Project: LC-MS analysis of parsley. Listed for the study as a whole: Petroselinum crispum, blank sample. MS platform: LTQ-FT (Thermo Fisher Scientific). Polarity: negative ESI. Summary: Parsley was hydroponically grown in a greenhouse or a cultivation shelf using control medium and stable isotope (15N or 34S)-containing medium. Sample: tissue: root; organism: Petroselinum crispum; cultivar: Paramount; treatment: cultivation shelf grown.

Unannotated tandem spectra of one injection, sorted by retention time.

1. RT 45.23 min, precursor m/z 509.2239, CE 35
Top: [464.3884]
High: [463.4480]
Mid: [378.1052 424.0544 466.2489]
Low: [250.2061 467.2964 492.1624]

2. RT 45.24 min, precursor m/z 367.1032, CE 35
Top: [118.9429 163.0143]
Mid: [161.0889 185.0063 307.1244]
Low: [116.9903 173.0812 203.0700]

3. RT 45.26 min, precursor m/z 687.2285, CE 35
Top: [669.3183]
High: [311.1388]
Mid: [563.3784]

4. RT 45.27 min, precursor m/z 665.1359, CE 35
Top: [489.5429]
High: [549.4193 619.1724 621.1884 647.3337]
Mid: [254.0083 345.1794 416.3854 457.3374 488.4526 522.1387 554.5209 579.1896 593.1971 605.4461 633.1876 637.3369]
Low: [309.1440 319.1180 341.1683 395.4637 484.5342 496.3704 503.5532 591.4913 628.4904]

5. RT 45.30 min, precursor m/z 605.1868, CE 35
Top: [269.0518 587.2661]
High: [365.0961 473.3093 563.2643 590.1884]
Mid: [240.9929 310.9698 333.3450 411.1602 428.2793 429.4388 443.3136 545.1281 546.1837 561.1765]
Low: [416.0820 529.3948]

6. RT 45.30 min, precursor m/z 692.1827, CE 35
Top: [563.3000]
Low: [673.5356]

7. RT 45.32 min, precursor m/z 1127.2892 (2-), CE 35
Top: [563.2163]
High: [681.1366 959.4938 962.5511 965.1456]
Mid: [804.9475 1109.5552]

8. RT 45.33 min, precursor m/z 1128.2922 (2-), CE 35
Top: [563.2321]

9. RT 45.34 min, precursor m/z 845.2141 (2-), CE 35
Top: [800.3813]
High: [563.2220 801.4523 1126.9341]
Mid: [306.1501 462.2104 564.6064 682.3743 683.3779 799.6798 826.5953]
Low: [301.0642 307.0885 311.0164 326.0040 353.9930 475.2657 476.4323 571.8636 738.1313 748.6487 827.2401]

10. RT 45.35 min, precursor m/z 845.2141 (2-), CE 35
Top: [563.3312 1126.8888]

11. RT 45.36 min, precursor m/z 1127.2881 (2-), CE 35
Top: [563.1629]
Mid: [904.2241]
Low: [431.3474]

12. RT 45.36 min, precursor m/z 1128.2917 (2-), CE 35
Top: [563.2581]
Low: [431.1500]

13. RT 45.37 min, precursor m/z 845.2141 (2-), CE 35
Top: [800.2488 801.1996]
High: [563.1818 621.1960]
Mid: [306.1565 409.1960 459.5687 477.1234 531.1165 562.4808 571.5007 667.6578 669.3831 682.3930 694.5834 695.7546 777.6942]
Low: [358.0179 366.4590 417.2068 475.2173 666.0569 683.3663 825.3281]

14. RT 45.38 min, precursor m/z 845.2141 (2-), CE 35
Top: [563.3126 1126.8508]

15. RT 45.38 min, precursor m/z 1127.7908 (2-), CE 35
Top: [563.2339]

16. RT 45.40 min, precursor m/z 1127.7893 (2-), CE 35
Top: [563.2340]

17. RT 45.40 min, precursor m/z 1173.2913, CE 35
Top: [1153.3737]
High: [881.1381]
Mid: [536.1868 554.5624 739.4949 902.3568 903.4296 941.0776 986.7366 1152.3442]
Low: [605.3069 608.9896]

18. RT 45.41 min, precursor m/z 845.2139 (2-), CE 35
Top: [563.2747 1128.0269]
High: [564.3710 1126.9373]

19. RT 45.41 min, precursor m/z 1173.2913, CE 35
Top: [903.4568 1154.2640]
High: [488.3396 1012.7888 1045.2297 1153.3799]
Mid: [476.3528 608.2585 763.4437 855.4497 1155.2842]

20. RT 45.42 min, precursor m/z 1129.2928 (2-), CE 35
Top: [563.2325 564.2386]

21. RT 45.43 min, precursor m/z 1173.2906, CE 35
Top: [1153.4722]
High: [1128.2800 1152.3862]
Mid: [565.3596 609.6423 799.2507 986.5664 1042.2500]
Low: [379.3663 563.5119 771.0165]

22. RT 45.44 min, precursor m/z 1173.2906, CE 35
Top: [1153.9230]
High: [873.3943 904.3743]
Mid: [563.2231 571.4327 583.2227 738.2635 841.9564 943.1045 1087.5210 1155.4047]

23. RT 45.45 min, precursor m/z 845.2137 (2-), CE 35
Top: [563.2397 1126.9191]
Mid: [564.3472 1127.9792]

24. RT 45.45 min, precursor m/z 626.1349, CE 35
Top: [563.2528]

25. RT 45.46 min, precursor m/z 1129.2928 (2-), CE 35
Top: [563.2559 564.2710]
Low: [431.2077]

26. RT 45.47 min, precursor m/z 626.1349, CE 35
Top: [563.2266]

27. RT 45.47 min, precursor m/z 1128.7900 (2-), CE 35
Top: [563.2484 564.2919]
Low: [431.2293]

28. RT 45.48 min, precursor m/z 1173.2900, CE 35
Top: [799.3885 1130.0977]
High: [613.0219 837.4252 1155.8033]

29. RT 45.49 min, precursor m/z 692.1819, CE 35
Top: [563.2304]

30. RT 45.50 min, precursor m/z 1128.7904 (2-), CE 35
Top: [563.2507 564.2225]

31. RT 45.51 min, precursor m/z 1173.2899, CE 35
Top: [367.4661 1131.7933]
High: [867.4983]

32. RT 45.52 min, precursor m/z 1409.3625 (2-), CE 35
Top: [1370.1444]

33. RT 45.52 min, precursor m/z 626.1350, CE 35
Top: [563.2283]
High: [564.2197]

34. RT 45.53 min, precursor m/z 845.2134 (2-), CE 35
Top: [563.2997 564.2900]
High: [565.2492 1126.9749 1127.9871 1129.0598]
Low: [683.1079]

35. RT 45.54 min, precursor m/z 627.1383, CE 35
Top: [563.2402]
High: [564.3237]

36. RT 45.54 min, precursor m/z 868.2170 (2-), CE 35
Top: [330.3344 499.6678 643.5150]
High: [269.1452 394.1608 529.3157 685.4800 823.3931 847.9462]

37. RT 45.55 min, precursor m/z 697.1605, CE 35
Top: [563.3727 653.3497]
High: [433.6810 521.4586 535.2011 568.2513 591.4719 667.3250]
Mid: [220.8735 243.0480 271.2868 278.2199 304.0682 357.0252 358.3997 359.4416 373.2680 417.4329 431.5179 439.4661 513.4758 539.2068 564.3726 565.2429 579.7061 609.6165 619.3739 639.4723 665.6835 666.3554 678.6150 679.5143]

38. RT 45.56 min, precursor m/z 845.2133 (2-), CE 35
Top: [563.2827 564.2878 1127.9138]
High: [1126.9016]
Mid: [565.2387 1129.1403]

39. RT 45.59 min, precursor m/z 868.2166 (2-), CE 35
Top: [823.4809]
High: [529.5397 696.2286 739.7636]
Mid: [253.2701 306.1430]

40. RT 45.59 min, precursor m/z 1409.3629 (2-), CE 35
Top: [1247.2987]
